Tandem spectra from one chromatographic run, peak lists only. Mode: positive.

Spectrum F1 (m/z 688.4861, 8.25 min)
     Mass        RA
  227.127       100
  415.232        92
  397.221        84
  653.461        66
  483.367        48
  654.466        26
  125.096        23
  228.130        21
  484.371        20
  416.234        20
  398.222        18
  688.493        16
  171.102         9
   97.100         8
  245.136         8
  485.377         7
  153.089         6
  313.269         5

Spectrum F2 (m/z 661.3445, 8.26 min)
     Mass        RA
  541.403       100
  542.410        75
  557.407        56
  142.938        39
  265.107        35
  361.267        33
  437.372        31
  659.472        29
  582.416        29
  243.122        26
  558.395        26
  239.081        23
  313.277        23
  581.464        23
  240.095        21
  405.292        21
  283.112        21
  659.418        20

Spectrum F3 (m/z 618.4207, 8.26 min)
     Mass        RA
  615.454       100
  615.954        93
  616.456        44
  606.943        16
  607.444        12
  133.086        11
  221.142         9
  177.112         8
  102.066         8
  537.435         8
  607.941         7
  499.374         6
  603.468         6
  538.442         6
  609.417         6
  333.190         6
  599.406         6
  609.924         6

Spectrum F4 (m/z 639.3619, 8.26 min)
     Mass        RA
  559.417       100
  560.420        44
  561.420        17
  556.469         7
  623.446         6
  117.093         6
  367.249         6
  311.225         6
  628.957         5
  393.354         5
  636.377         5
  361.284         5
  365.238         5
  507.404         5
  534.763         5
  177.106         4
  421.350         4
  171.114         4

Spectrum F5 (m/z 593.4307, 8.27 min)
     Mass        RA
  584.926       100
  585.432        89
  133.086        63
  177.111        44
  587.407        22
  333.187        17
  263.155        16
  411.364        15
  458.787        15
  585.927        15
  377.227        13
  178.119        12
  358.768        12
  587.907        12
  221.142        10
  567.304        10
  166.090        10
  378.207         9

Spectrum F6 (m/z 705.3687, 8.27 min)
     Mass        RA
  585.432       100
  365.135        47
  586.434        23
  405.290        20
  366.136        13
  243.115        12
  601.432        12
  703.462        12
  497.380        11
  144.934        11
  605.459         9
  239.080         9
  251.130         9
  411.359         8
  703.501         8
  702.569         7
  207.097         7
  173.091         6

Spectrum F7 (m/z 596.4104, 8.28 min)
     Mass        RA
  593.942       100
  593.440        80
  596.419        71
  594.444        46
  584.926        20
  585.426        19
  133.085        13
  515.390        12
  587.403        11
  587.907         9
  411.363         9
  588.398         5
  585.934         5
  177.108         5
  127.113         5
  586.426         5
  543.398         4
  421.237         4

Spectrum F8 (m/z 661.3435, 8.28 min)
     Mass        RA
  661.353       100
  541.405        29
  542.415        15
  239.084         6
  243.116         6
  581.392         6
  313.274         5
  493.355         5
  658.492         5
  659.417         5
  191.143         4
  265.214         4
  557.396         4
  124.118         4
  629.386         4
  294.205         4
  361.270         4
  642.472         4

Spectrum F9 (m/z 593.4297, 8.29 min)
     Mass        RA
  584.933       100
  591.419        87
  591.362        61
  587.410        57
  117.088        56
  585.438        55
  133.085        54
  335.177        46
  588.403        39
  590.452        39
  124.080        38
  142.111        37
  141.112        33
  177.090        33
  263.161        33
  109.100        32
  314.159        32
  454.267        32

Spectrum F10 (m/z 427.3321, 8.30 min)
     Mass        RA
  425.376       100
  205.193        56
  407.365        39
  217.194        37
  329.283        32
  408.367        24
  219.209        21
  107.085        21
  133.102        19
  245.225        19
  207.173        18
  119.084        18
  109.100        17
  145.100        17
  203.178        17
  271.241        17
  105.069        16
  143.070        15

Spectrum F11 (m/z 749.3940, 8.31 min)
     Mass        RA
  629.461       100
  630.463        41
  649.472        33
  648.471        31
  173.153        30
  115.113        26
  585.437        20
  269.723        20
  743.549        19
  233.170        17
  421.351        17
  175.132        16
  309.281        16
  743.050        16
  239.085        15
  647.473        15
  298.741        15
  327.756        14

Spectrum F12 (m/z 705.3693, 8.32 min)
     Mass        RA
  365.134       100
  585.431        88
  366.133        30
  586.433        26
  283.118        23
  667.498        20
  126.064        18
  605.440        18
  702.487        18
  587.450        17
  703.447        17
  243.118        16
  668.492        15
  239.083        14
  541.408        14
  145.102        14
  440.334        13
  471.423        13

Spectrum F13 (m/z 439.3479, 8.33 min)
     Mass        RA
  107.084       100
  105.070        88
  162.135        62
  217.121        61
  159.118        59
   95.085        53
  149.095        53
  109.102        51
  135.113        51
  135.078        50
  217.159        50
  147.114        49
  411.367        49
  133.099        45
  241.213        41
  191.137        39
  122.108        35
  181.102        35

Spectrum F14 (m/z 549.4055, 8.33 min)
     Mass        RA
  540.900       100
  227.127        65
  511.396        52
  541.404        50
  512.399        45
  245.136        24
  133.085        24
  529.399        23
  541.901        21
  542.401        21
  341.304        18
  546.438        16
  125.093        16
  102.065        15
  513.412        15
  228.133        15
  530.408        15
  415.260        14

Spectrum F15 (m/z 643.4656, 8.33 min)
     Mass        RA
  387.235       100
  227.127        82
  369.225        81
  625.466        80
  455.372        58
  483.366        48
  388.240        41
  626.468        35
  456.374        31
  313.273        24
  370.230        23
  245.136        22
  627.477        22
  125.096        17
   97.099        17
  484.369        14
   95.085        11
  523.394        10

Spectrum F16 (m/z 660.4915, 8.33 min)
     Mass        RA
  387.237       100
  369.225        76
  625.466        65
  483.367        43
  626.468        42
  455.373        42
  388.240        35
  227.126        22
  245.136        20
  484.371        19
  643.478        17
  125.097        15
  313.271        15
  370.227        13
  456.375        12
  627.473         9
  111.079         8
  523.390         8

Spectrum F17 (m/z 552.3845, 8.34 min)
     Mass        RA
  549.916       100
  549.415        51
  540.904        45
  550.412        42
  415.257        23
  541.900        22
  102.065        21
  406.246        21
  276.161        20
  541.405        20
  543.379        19
  133.087        16
  544.381        16
  542.400        16
  423.251        15
  536.393        15
  387.145        13
  144.079        13

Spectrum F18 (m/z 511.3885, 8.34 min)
     Mass        RA
  171.103       100
  508.373        96
  173.154        95
  509.376        89
  125.095        78
  289.229        76
  407.300        73
  319.246        71
  283.181        69
  147.990        58
  260.152        51
  393.354        51
  222.138        49
  145.102        47
  225.112        47
  159.119        45
  314.278        45
  174.158        44

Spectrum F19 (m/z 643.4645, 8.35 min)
     Mass        RA
  387.236       100
  369.224        75
  313.272        75
  625.470        75
  483.363        60
  227.128        55
  455.373        50
  626.475        45
  245.138        45
  484.364        29
  125.096        27
  388.245        27
  627.471        27
  467.369        24
  456.380        24
  189.108        21
  311.227        18
  107.085        17

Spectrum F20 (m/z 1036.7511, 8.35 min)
     Mass        RA
  189.098       100
   93.067        93
  199.026        90
  415.349        90
 1020.691        86
 1034.717        86
  133.085        83
  649.511        83
  117.090        79
  199.149        79
  245.136        79
  463.270        79
  531.363        79
  104.065        76
  125.092        76
  519.242        76
  118.074        72
  216.179        72

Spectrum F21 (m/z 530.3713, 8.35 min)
     Mass        RA
  530.378       100
  527.906        94
  527.400        64
  519.388        59
  518.890        59
  521.367        37
  521.874        32
  528.404        32
  512.403        20
  493.390        19
  511.398        17
  133.086        16
  395.728        12
  519.891        12
  171.099        12
  522.372        12
  494.394        11
  525.293        11

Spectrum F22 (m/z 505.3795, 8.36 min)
     Mass        RA
  496.877       100
  497.379        38
  499.349        33
  499.855        32
  497.879        22
  500.358        19
  370.738        12
  467.346        11
  133.085        10
  380.281         9
  488.363         9
  498.377         8
  503.371         8
  141.112         7
  177.109         7
  362.222         6
  342.299         6
  501.385         6

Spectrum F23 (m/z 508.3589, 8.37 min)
     Mass        RA
  499.351       100
  505.886        84
  499.853        71
  505.389        70
  496.875        56
  497.377        53
  506.385        46
  500.361        40
  497.874        35
  133.087        28
  467.344        25
  373.210        24
  232.134        19
  221.139        18
  468.355        18
  493.381        18
  464.151        16
  494.398        15

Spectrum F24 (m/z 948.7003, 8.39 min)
     Mass        RA
  931.682       100
  946.673        96
  932.694        75
  133.086        73
  946.731        71
  341.331        69
  177.105        63
  341.355        59
  315.238        55
  679.396        53
  115.083        49
  167.107        49
  327.217        49
  467.013        49
  599.450        49
  112.077        45
  298.735        45
  309.285        45

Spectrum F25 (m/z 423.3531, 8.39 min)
     Mass        RA
  423.359       100
  217.195        26
  219.170        24
  205.194        24
  203.177        22
  245.192        21
  405.357        19
  204.179        18
  245.225        17
  133.103        17
  121.101        16
  205.157        15
  109.101        15
  191.177        15
  218.200        14
  206.195        14
  123.116        14
  193.157        14

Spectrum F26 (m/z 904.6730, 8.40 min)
     Mass        RA
  887.656       100
  901.700        72
  531.206        70
  888.664        67
  125.101        65
  221.117        65
  167.110        59
  184.068        57
  521.437        54
  630.464        54
  133.085        52
  149.093        52
  149.124        52
  155.181        52
  407.238        52
  883.610        52
  901.660        52
  177.095        50

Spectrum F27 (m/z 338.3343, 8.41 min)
     Mass        RA
  321.313       100
  254.247        40
  303.303        30
  304.304        28
  114.091        28
  226.214        27
  322.320        22
  126.137        16
  128.110        16
  209.197        16
  136.047        16
  149.135        16
  121.100        15
  123.114        15
  189.005        15
  127.075        14
  167.146        14
  235.118        14

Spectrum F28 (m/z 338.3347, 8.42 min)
     Mass        RA
  338.340       100
  321.315        30
  303.304        17
  135.114         9
  322.320         9
  125.132         9
  304.308         8
  296.294         8
  184.169         8
  226.215         7
  156.138         7
  268.263         7
  100.073         6
  121.101         6
  114.091         5
  111.114         5
  151.147         5
  125.095         5

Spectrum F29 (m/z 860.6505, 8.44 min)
     Mass        RA
  843.641       100
  177.110        56
  489.351        56
  857.584        43
  133.085        40
  517.392        40
  591.350        39
  519.363        38
  109.099        33
  858.164        33
  117.069        32
  395.419        32
  856.569        32
  413.378        30
  830.527        30
  858.650        30
  338.102        29
  799.628        29

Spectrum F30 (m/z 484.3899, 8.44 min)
     Mass        RA
  211.132       100
  193.122        35
  212.134        18
   99.043        15
  133.100        11
  175.110         9
  129.058         8
  165.126         6
  105.069         5
  134.104         5
  107.083         5
  109.064         4
  194.122         4
  121.100         4
  213.138         3
  154.126         3
  101.058         3
  113.055         3

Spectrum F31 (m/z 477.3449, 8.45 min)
     Mass        RA
  443.387       100
  181.089        44
  293.245        40
  459.353        39
  251.206        37
  455.361        37
  148.974        35
  289.254        35
  440.237        35
  310.679        33
  183.136        32
  187.145        32
  444.379        32
  155.137        31
  191.181        31
  195.126        31
  210.112        31
  306.255        31

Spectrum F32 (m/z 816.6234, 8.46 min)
     Mass        RA
  799.615       100
  429.235        73
  800.614        50
  133.087        36
  813.568        27
  177.115        26
  341.333        26
  385.365        26
  701.458        26
  149.056        24
  397.241        23
  795.546        23
  277.220        22
   95.089        21
  113.093        21
  297.320        21
  195.207        20
  424.310        20

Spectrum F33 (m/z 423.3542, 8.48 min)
     Mass        RA
  423.360       100
  327.266        94
  339.265        31
  105.069        25
  328.272        23
  219.174        21
  107.085        21
  121.100        18
  109.099        17
  119.085        16
  193.157        14
  285.219        13
  217.193        13
  161.133        12
  201.163        12
  205.193        12
  245.225        12
   95.085        11

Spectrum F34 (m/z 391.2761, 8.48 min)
     Mass        RA
  149.023       100
  167.032        19
  150.027        14
  121.026        12
  109.099        11
  101.061         7
  177.114         6
  207.054         6
  145.098         5
  151.024         5
  261.146         5
  105.069         5
  119.087         5
  133.099         5
  229.135         5
  255.209         5
  107.080         5
  159.115         5

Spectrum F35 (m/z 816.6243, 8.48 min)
     Mass        RA
  477.350       100
  799.612        96
  478.354        94
  367.211        69
  813.605        67
  801.619        65
  800.626        54
  814.619        50
  233.180        48
  126.099        46
  183.106        46
  362.226        46
  162.105        44
  227.201        44
  267.147        44
  279.123        44
  409.269        44
  695.033        44

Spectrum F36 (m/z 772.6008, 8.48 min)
     Mass        RA
  772.612       100
  755.588        11
  756.586         5
  385.366         3
  133.086         3
  135.119         3
  184.074         3
  221.136         3
  179.125         2
  265.163         2
  504.314         2
  177.113         2
  342.340         2
  293.221         2
  173.152         2
  757.584         2
  245.180         2
  758.589         2

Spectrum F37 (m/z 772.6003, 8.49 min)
     Mass        RA
  755.588       100
  133.085        53
  756.591        45
  177.111        32
  431.309        29
  769.536        23
  353.230        23
  265.169        21
  309.188        21
  385.367        21
  503.316        19
  227.195        19
  173.149        17
  329.234        17
  757.584        17
  341.345        17
  515.335        17
  770.499        17

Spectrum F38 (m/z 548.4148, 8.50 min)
     Mass        RA
  539.914       100
  540.411        45
  173.153        38
  542.392        33
  117.089        20
  543.391        19
  269.721        18
  540.913        18
  542.892        16
  277.216        14
  347.281        11
  533.453        11
  233.171        11
  298.739        11
  295.226        11
  539.502        10
  289.239         9
  232.196         9

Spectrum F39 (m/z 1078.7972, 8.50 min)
     Mass        RA
  465.351       100
  946.209        96
  355.188        93
  173.150        86
  439.369        82
  115.112        79
  174.152        79
  205.079        79
  231.193        79
  117.088        75
  232.203        75
  771.532        75
 1075.749        75
 1076.869        75
  263.042        71
  415.312        68
  549.298        68
 1062.812        50

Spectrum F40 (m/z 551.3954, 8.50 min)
     Mass        RA
  548.926       100
  540.412       100
  551.404        94
  548.424        82
  295.224        56
  542.389        50
  173.152        47
  539.912        43
  277.213        39
  542.893        37
  533.460        27
  231.195        27
  549.433        26
  540.914        21
  241.202        20
  543.386        20
  327.749        19
  534.460        17

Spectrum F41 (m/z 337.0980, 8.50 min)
     Mass        RA
  335.192       100
  150.068        83
  123.112        72
   87.910        64
  335.224        64
  142.122        58
  203.216        58
  320.306        58
  177.159        56
  303.293        56
  149.134        53
  181.159        53
  194.206        53
  275.278        44

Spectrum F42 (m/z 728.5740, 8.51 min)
     Mass        RA
  711.560       100
  712.563        50
  341.341        34
  133.087        33
  453.245        26
  221.136        26
  521.386        24
  454.249        23
  177.110        21
  483.367        21
  713.566        20
  227.126        20
  385.371        17
  709.482        17
  337.102        17
  119.086        16
  228.124        15
  691.481        15

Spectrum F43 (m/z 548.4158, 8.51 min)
     Mass        RA
  539.911       100
  540.414        73
  173.153        27
  542.390        25
  542.896        25
  540.916        20
  272.198        18
  269.718        18
  270.222        17
  231.195        14
  543.390        13
  214.150        12
  117.092        12
  174.159        12
  298.737        11
  277.214        11
  115.111        10
  337.104        10

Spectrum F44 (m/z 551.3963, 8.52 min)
     Mass        RA
  551.404       100
  540.409        70
  548.427        53
  548.927        52
  542.894        40
  539.909        35
  540.912        35
  542.394        28
  295.224        24
  549.430        23
  115.110        23
  173.150        18
  243.175        18
  289.235        14
  269.721        13
  270.725        13
  298.740        11
  541.418        11

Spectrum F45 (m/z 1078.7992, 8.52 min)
     Mass        RA
  176.142       100
  136.077        89
  619.446        86
 1062.787        86
  117.090        82
  235.191        82
  279.160        82
  289.248        82
  115.109        79
  118.097        79
  565.302        79
  613.369        79
  397.141        75
 1075.771        75
  125.097        71
  228.137        71
  343.045        71
  633.418        71

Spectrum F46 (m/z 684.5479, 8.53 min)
     Mass        RA
  667.532       100
  668.539        46
  341.343        26
  415.252        23
  385.370        21
  133.087        21
  177.113        18
  309.193        16
  669.534        13
  667.593        12
  221.133        11
  371.227        10
  399.197        10
  401.240        10
  471.354        10
  397.241         9
  493.395         9
  429.384         8

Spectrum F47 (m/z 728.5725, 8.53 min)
     Mass        RA
  711.565       100
  227.126        85
  483.362        71
  453.249        52
  228.130        41
  125.096        41
  454.243        39
  712.564        39
  725.590        38
  221.137        37
  691.480        37
  239.233        35
  709.486        33
  401.230        30
  475.243        27
  163.111        25
  568.489        24
  693.488        24

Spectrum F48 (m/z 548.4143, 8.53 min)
     Mass        RA
  539.911       100
  173.152        99
  540.413        77
  542.384        45
  540.914        43
  115.110        40
  233.174        30
  117.087        20
  357.286        20
  543.398        20
  298.744        20
  541.419        20
  301.224        18
  545.418        17
  299.234        17
  542.889        17
  231.191        16
  347.276        15

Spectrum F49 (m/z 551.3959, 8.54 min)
     Mass        RA
  548.925       100
  540.410        80
  548.425        78
  542.388        50
  173.151        48
  301.220        41
  117.093        39
  549.412        38
  540.914        36
  542.889        35
  539.910        28
  272.200        27
  231.193        26
  115.112        25
  153.092        24
  295.226        23
  543.393        22
  291.224        21

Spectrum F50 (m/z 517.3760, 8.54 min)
     Mass        RA
  517.382       100
  515.369        12
  215.126         8
  510.000         5
  251.215         5
  481.386         5
  138.097         5
  509.390         5
  233.123         5
  473.765         5
  227.200         4
  223.162         4
  275.105         4
  377.176         4
  511.321         4
  135.109         4
  194.162         4
  261.185         4

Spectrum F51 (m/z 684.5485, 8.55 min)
     Mass        RA
  667.534       100
  668.530        56
  667.476        37
  133.084        32
  227.127        25
  341.344        23
  177.110        20
  669.538        20
  385.370        19
  403.230        19
  245.137        18
  383.204        18
  107.084        17
  401.217        16
  407.377        16
  314.278        14
  213.111        13
  555.284        13

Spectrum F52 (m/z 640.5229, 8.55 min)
     Mass        RA
  623.508       100
  624.510        50
  371.225        22
  177.112        14
  133.087        13
  625.503        13
  135.079        11
  134.091        11
  265.163        11
  309.279        10
  385.364        10
  125.094        10
  535.447         9
  637.404         9
  297.315         9
  341.341         8
  181.084         8
  339.259         8

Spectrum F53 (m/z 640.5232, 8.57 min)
     Mass        RA
  623.508       100
  624.511        29
  177.110        14
  341.342        12
  133.085        12
  371.227        11
  265.162        10
  625.506         9
  372.231         8
  385.366         7
  221.138         7
  297.317         6
  353.211         6
  535.463         5
  536.448         5
  253.288         4
  309.266         4
  423.361         4

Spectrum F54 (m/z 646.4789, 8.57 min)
     Mass        RA
  411.345       100
  151.075        89
  626.950        76
  642.559        74
  182.100        71
  163.073        68
  641.459        68
  643.543        68
  256.248        66
  331.149        66
  149.064        63
  221.185        63
  235.130        63
  268.191        63
  377.326        63
  393.251        63
  143.078        61
  150.102        61

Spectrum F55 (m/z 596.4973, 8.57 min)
     Mass        RA
  579.480       100
  580.484        68
  327.198        25
  385.365        18
  133.084        17
  221.137        17
  581.491        14
  406.348        12
  229.159        10
  177.110        10
  405.342         8
  341.339         7
  423.375         7
  342.365         7
  335.228         7
  524.441         7
   97.099         7
  189.117         7

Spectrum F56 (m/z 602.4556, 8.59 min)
     Mass        RA
  153.088       100
  411.358        82
  423.390        72
  331.250        70
  295.175        65
  496.983        65
  207.103        63
  325.199        63
  435.220        63
  211.148        60
  309.209        60
  398.350        60
  151.068        57
  313.304        57
  397.341        57
  418.356        57
  106.048        55
  255.224        55

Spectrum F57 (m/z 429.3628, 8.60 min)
     Mass        RA
  411.359       100
  119.088        51
  157.101        41
  393.346        37
  121.065        35
  201.163        33
  412.362        32
  243.170        28
  257.190        28
  149.090        26
  427.357        26
  413.374        26
  133.099        25
  219.176        25
   91.054        22
  317.246        22
  107.047        21
  205.162        21

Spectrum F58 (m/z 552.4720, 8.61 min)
     Mass        RA
  535.455       100
  536.458        47
  283.175        22
  177.112        14
  133.086        13
  341.341        12
  537.464        11
  447.405         6
  221.137         6
  491.420         6
  549.410         6
  284.179         4
  385.364         4
  134.089         4
  117.090         4
  295.191         4
  550.394         4
  429.393         3

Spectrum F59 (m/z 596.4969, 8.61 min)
     Mass        RA
  579.480       100
  580.486        58
  133.086        34
  221.137        21
  327.202        19
  341.337        19
  177.112        17
  594.444        16
  491.418        15
  593.422        14
  105.071        13
  265.159        13
  385.377        12
  167.115        11
  244.791        10
  202.137        10
  439.357        10
  593.476        10

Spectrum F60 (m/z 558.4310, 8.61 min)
     Mass        RA
  556.458       100
  369.345        78
  525.410        78
  143.109        52
   96.089        50
  521.424        50
  147.075        46
  152.106        46
  153.092        46
  286.229        46
  167.104        44
  191.115        44
  231.156        44
  238.259        43
  221.085        41
  107.080        39
  213.117        39
  475.546        39

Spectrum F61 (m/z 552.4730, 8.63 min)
     Mass        RA
  535.455       100
  536.462        52
  283.174        35
  341.339        17
  177.112        16
  133.086        15
  463.394        13
  385.370        12
  357.332         8
  549.413         8
  117.090         8
  537.464         7
  550.412         7
  261.147         6
  265.164         5
  297.316         5
  221.138         5
  269.284         5

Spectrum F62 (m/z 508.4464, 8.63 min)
     Mass        RA
  491.430       100
  492.432        33
  239.148        16
  133.085        15
  493.436        10
  177.111         7
  221.137         5
  297.316         4
  341.340         4
  240.150         4
  209.116         3
  447.413         3
  385.363         3
  253.289         2
  178.110         2
  494.435         2
  403.374         2
  506.382         2

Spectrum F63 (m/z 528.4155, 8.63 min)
     Mass        RA
  493.388       100
  511.396        61
  512.401        31
  209.119        29
  227.126        20
  191.108        15
  145.098        14
  135.116        13
  528.423        13
  121.101        11
  111.079        10
  220.149        10
  239.168        10
  495.406        10
   99.080         9
  197.118         9
  327.199         9
  171.117         9

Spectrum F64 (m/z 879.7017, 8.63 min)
     Mass        RA
  451.351       100
  879.714        40
  452.352        29
  309.279        26
  469.364        25
  470.369        21
  283.262        20
  877.591        18
  189.128        16
  453.361        12
  876.612        11
  117.067        10
  429.367        10
  422.351         9
  517.323         9
  533.390         9
  510.405         8
  310.284         8

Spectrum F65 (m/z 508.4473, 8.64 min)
     Mass        RA
  491.430       100
  492.432        28
  239.148        16
  133.085         8
  493.435         7
  341.343         7
  177.112         5
  240.150         3
  494.423         3
  191.105         3
  297.310         3
  221.135         3
  447.398         3
  385.363         2
  195.124         2
  506.387         2
  505.385         2
  151.098         2

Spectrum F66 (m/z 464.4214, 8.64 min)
     Mass        RA
  447.404       100
  448.404        30
  195.122        29
  133.085        15
  449.411         9
  177.110         8
  196.128         5
  341.338         4
  446.363         3
  141.161         3
  151.097         3
  462.356         3
  342.344         3
  421.355         3
  169.203         2
  445.358         2
  183.206         2
  147.082         2

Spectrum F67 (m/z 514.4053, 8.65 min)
     Mass        RA
  210.121       100
  193.121        97
   99.046        94
  227.129        94
  494.441        78
  471.371        75
  157.104        67
  239.122        67
  100.050        64
  184.071        64
  240.178        64
  377.346        64
  460.343        64
  482.398        64
  119.087        61
  167.106        61
  375.344        61
  209.120        58

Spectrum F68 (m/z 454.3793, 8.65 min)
     Mass        RA
  436.378       100
  454.386        48
  437.377        30
  196.130        10
  179.107         8
  406.361         7
  407.356         7
  452.471         6
  161.094         6
  182.162         6
  109.135         5
  208.174         5
  135.080         5
  143.088         5
  113.058         5
  261.124         5
   95.085         5
  110.061         5

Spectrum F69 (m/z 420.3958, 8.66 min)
     Mass        RA
  151.096       100
  403.377        79
  133.085        33
  404.379        27
  405.380         9
  152.097         7
  377.319         6
  342.338         5
  217.153         5
  253.285         5
  341.334         5
  365.137         5
  159.119         4
  137.097         4
  125.129         4
  107.082         4
  114.132         4
  150.022         4

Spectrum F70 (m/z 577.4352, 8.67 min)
     Mass        RA
  569.429       100
  568.935        65
  231.193        36
  115.110        36
  173.153        35
  272.194        28
  175.129        25
  575.412        20
  571.408        19
  327.764        18
  269.723        18
  575.449        17
  141.114        17
  571.906        17
  233.174        16
  560.501        15
  248.131        14
  299.749        13

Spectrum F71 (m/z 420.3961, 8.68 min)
     Mass        RA
  151.095       100
  403.376        88
  404.379        27
  133.086        24
  341.341        14
  152.100         9
  134.088         8
  405.385         7
  155.179         7
  107.071         5
  197.224         5
  254.288         5
  342.338         3
   97.103         3
  141.090         3
  326.685         3
  153.101         3
  229.190         3

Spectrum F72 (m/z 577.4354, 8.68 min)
     Mass        RA
  568.932       100
  569.433        73
  569.934        33
  173.153        32
  117.091        28
  571.403        27
  233.176        18
  571.919        17
  298.737        17
  572.420        15
  570.436        14
  214.155        12
  115.109        12
  328.260        12
  575.427        12
  359.254        11
  289.238        11
  232.196        11

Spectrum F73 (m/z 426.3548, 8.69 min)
     Mass        RA
  411.367       100
  406.330        87
  408.334        84
  408.742        84
  107.086        81
  157.100        77
  187.148        77
  236.204        77
  408.372        77
  123.042        74
  247.026        74
  135.118        71
  155.110        71
  158.033        71
  257.207        68
  269.286        68
  132.101        64
  174.092        64

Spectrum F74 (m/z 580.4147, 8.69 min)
     Mass        RA
  577.447       100
  577.948        86
  578.449        58
  568.933        50
  569.436        43
  571.910        34
  173.152        32
  571.413        30
  569.934        28
  231.193        19
  570.438        19
  175.134        19
  115.112        18
  298.745        18
  291.212        15
  270.217        14
  243.173        12
  117.089        11

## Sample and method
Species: Homo sapiens
Instrument: maXis
Material: skin swab
Data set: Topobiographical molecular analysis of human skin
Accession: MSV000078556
